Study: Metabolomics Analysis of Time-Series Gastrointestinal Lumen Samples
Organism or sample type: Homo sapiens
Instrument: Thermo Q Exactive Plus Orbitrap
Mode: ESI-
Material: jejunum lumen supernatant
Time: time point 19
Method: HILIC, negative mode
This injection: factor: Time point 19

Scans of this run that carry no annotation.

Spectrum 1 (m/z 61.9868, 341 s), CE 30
61.9868	999

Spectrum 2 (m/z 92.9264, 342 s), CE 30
50.7232	173
56.6810	154
92.9265	999

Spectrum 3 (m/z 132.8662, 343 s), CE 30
132.8662	999

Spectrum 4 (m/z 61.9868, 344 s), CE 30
61.9868	999

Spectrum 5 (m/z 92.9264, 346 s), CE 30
51.1801	139
92.9263	999

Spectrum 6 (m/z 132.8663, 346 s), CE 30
61.0741	9
132.8662	999

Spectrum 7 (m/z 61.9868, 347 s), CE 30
61.9868	999

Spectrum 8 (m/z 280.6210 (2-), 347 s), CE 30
70.1539	8
70.1576	6
84.2722	5
96.9585	113
170.2059	5
199.6585	18
280.6209	999
464.2814	53
558.6036	6

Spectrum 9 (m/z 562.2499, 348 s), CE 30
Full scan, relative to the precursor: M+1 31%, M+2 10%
482.2105	23
482.2925	999
482.4103	16

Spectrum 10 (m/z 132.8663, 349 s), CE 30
132.8662	999

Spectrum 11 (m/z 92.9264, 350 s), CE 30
62.9540	137
64.3683	121
92.9265	999

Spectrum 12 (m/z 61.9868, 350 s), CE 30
61.9868	999

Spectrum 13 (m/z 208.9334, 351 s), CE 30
59.4621	951
60.4050	999
66.2165	850
112.2745	916

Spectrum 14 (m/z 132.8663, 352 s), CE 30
55.9940	10
132.8662	999

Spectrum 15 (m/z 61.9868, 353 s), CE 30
61.9868	999

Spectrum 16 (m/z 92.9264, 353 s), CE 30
54.5233	135
69.2830	127
92.9265	999

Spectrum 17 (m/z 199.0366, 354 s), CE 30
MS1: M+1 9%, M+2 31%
80.2900	884
166.3612	912
178.9827	999

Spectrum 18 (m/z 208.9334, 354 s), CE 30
50.2472	125
51.4587	126
58.9767	115
64.7130	118
93.4989	134
130.4186	118
133.5414	120
183.2524	130
189.0557	999
195.7504	121
202.9627	126

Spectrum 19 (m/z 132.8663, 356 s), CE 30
50.8983	10
60.0829	8
89.0639	8
132.8662	999

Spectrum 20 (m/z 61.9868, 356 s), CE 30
61.9868	999

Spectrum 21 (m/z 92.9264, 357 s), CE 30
57.7367	159
73.1168	176
82.0527	168
92.9265	999

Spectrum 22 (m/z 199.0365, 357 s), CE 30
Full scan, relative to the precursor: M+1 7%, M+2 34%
59.1195	807
79.3399	764
85.3334	708
93.4003	705
100.3884	682
135.1716	727
169.3021	999
184.4096	769

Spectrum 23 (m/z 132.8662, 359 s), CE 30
50.0177	8
132.8662	999

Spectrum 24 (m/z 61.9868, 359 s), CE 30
61.9868	999

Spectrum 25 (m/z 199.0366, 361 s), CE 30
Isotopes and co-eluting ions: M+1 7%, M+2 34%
63.7862	758
69.4643	675
94.6157	731
129.1906	773
152.8358	790
178.9821	999

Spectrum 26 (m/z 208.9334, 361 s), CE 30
52.4383	388
81.4209	408
142.4435	383
176.7272	408
189.0559	999

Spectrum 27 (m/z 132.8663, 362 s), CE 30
75.9851	9
114.0508	9
132.8662	999

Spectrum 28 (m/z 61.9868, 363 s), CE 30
61.9868	999

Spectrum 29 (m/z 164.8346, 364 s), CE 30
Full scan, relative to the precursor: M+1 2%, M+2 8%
121.0277	201
151.9382	17
164.8347	999

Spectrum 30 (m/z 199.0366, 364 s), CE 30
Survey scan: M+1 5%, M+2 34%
50.0166	906
72.0525	654
102.9250	765
171.9904	713
178.9820	999
187.0824	751

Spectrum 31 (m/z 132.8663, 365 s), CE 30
132.8662	999

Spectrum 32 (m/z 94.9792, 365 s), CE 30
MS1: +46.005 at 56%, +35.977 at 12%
70.9156	24
76.9683	151
79.9557	584
94.9792	999

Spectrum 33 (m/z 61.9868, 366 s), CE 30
61.9868	999

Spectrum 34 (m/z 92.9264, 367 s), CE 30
64.1255	177
72.1796	171
84.7923	183
92.9264	999

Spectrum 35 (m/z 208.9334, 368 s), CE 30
52.5350	425
53.2362	417
66.2336	461
68.5623	409
82.3093	421
154.9458	999
160.2740	427
202.6308	615

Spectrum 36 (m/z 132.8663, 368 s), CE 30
132.8662	999

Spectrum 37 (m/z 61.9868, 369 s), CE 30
61.9868	999

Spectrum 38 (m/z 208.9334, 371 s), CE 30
53.5877	585
65.3991	636
80.3790	616
84.9945	574
102.3398	619
112.5663	639
139.4486	668
154.9458	842
201.5096	999

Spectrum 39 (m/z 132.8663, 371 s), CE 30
69.4355	11
121.3582	11
132.8662	999

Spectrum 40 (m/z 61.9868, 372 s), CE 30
61.9868	999

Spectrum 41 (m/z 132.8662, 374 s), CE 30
76.1051	12
132.8662	999

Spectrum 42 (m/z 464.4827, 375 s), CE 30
74.0231	999
116.0716	33
116.0821	16
400.2827	22
402.3000	91

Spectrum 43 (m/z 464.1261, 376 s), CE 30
74.0231	999
116.0717	23
116.0822	13
400.2851	20
402.3000	95
420.3099	13

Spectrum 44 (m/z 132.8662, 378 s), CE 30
62.7759	12
91.7931	11
111.9076	12
132.8662	999

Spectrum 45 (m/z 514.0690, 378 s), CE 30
514.1385	5
514.2824	999
514.4260	6
514.4665	9

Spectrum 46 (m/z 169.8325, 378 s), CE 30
58.9438	12
132.8664	332
134.8638	999
169.8329	280

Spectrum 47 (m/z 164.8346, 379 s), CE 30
64.4576	17
108.7000	17
121.0279	137
164.8346	999

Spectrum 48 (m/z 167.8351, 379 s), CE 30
70.0219	15
132.8662	999
163.1793	14
167.8349	183

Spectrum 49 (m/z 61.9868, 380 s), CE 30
61.9868	999

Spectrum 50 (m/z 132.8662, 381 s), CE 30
113.3860	10
132.8663	999

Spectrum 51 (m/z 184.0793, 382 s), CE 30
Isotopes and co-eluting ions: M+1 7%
52.7024	880
73.6016	999
76.6877	847
77.0786	811
138.4161	852
152.6666	793
170.7168	950

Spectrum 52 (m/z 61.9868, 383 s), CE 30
61.9868	999

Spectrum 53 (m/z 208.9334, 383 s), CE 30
52.2817	907
71.3407	821
79.9597	817
97.8260	856
101.4274	897
102.5045	801
103.1631	779
109.2018	783
163.1798	999

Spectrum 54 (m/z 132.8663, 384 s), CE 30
132.8415	9
132.8662	999

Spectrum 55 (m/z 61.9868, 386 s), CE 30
61.9868	999

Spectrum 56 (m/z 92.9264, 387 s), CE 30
71.0228	139
92.9265	999

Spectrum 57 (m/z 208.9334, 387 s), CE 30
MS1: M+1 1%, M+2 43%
52.5864	439
54.1305	402
101.3944	550
112.6549	396
141.9664	437
154.9464	718
172.9569	999
201.4995	490

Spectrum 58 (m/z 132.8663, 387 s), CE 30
110.9314	8
132.8662	999

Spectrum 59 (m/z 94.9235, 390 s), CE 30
61.0198	110
76.9684	999
79.9556	153
94.9231	854

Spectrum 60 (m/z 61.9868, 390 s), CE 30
61.9868	999

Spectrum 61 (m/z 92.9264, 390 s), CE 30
66.7333	103
77.5259	117
92.9266	999

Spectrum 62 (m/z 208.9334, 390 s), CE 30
51.2378	234
57.5950	316
59.7117	283
63.3156	249
73.7440	247
85.7529	290
92.9259	367
172.9560	999
201.4998	400

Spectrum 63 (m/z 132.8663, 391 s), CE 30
56.9156	9
60.9919	11
132.8662	999

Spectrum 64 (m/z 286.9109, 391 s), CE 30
53.0019	22
53.0827	19
69.0385	20
70.9734	20
92.9266	33
131.1130	22
214.9127	44
215.9629	24
232.8967	29
232.9235	999

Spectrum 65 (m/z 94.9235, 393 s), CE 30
50.8391	113
76.9685	923
81.2864	114
85.6946	99
94.9234	999

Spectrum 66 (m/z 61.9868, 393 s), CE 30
61.9868	999

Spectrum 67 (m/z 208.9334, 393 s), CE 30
55.0635	247
123.1022	262
141.0848	274
154.9466	459
172.9569	999

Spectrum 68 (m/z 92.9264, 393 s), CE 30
61.9766	112
66.2276	102
69.6525	111
73.4593	113
92.9263	999

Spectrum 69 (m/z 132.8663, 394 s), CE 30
78.8841	8
79.9810	9
91.8849	8
132.8662	999

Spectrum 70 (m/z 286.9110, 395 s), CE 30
73.0329	20
214.9122	28
232.8970	25
232.9017	20
232.9237	999
268.1591	19

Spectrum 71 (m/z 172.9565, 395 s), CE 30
76.9684	22
117.8879	12
128.8765	133
154.9458	999
172.9564	216

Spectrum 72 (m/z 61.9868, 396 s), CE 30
61.9868	999

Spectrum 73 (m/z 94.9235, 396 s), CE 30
76.9685	966
79.9556	228
94.9233	999

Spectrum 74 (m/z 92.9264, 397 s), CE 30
92.9265	999

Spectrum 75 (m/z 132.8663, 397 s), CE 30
132.8662	999

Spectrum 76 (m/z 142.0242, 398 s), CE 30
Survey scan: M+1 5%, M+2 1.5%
68.1237	826
71.0238	999

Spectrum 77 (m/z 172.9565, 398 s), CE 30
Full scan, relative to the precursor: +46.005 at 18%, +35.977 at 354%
128.8763	198
154.9458	999
172.9563	194

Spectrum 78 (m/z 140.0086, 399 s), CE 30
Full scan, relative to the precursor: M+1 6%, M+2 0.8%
51.4573	147
52.8898	110
53.5789	108
62.7481	114
84.4043	96
85.4420	121
90.5880	98
97.0030	999
113.2522	136

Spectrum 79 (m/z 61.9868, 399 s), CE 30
61.9868	999

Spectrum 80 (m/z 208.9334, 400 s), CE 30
82.8888	485
154.9451	999
161.9182	517
172.9565	638
208.9336	472

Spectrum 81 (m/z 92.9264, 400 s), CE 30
54.6038	113
56.8313	133
69.6200	117
92.9265	999

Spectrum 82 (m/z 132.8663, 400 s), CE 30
54.4660	12
95.8050	10
122.3488	11
132.8662	999

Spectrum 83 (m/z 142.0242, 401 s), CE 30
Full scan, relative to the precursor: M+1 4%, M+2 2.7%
57.9141	939
65.9489	765
69.8909	999

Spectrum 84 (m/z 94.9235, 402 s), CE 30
76.9685	999
94.9237	849

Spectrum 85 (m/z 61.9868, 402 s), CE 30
61.9868	999

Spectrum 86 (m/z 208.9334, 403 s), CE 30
87.2407	305
92.9262	406
154.9460	999
162.4597	289
172.9565	549
201.5119	460

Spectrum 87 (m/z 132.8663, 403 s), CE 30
63.0152	11
132.8663	999

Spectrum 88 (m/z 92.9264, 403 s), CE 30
63.5756	93
65.9494	85
76.0103	98
88.5243	94
92.9265	999

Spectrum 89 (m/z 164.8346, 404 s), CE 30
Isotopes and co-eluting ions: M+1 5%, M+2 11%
94.0061	21
96.9681	29
121.0279	105
121.9976	31
136.9301	45
164.8347	999

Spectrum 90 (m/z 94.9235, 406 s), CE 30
52.0548	163
76.9685	999
94.9234	974

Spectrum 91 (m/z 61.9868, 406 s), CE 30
61.9868	999
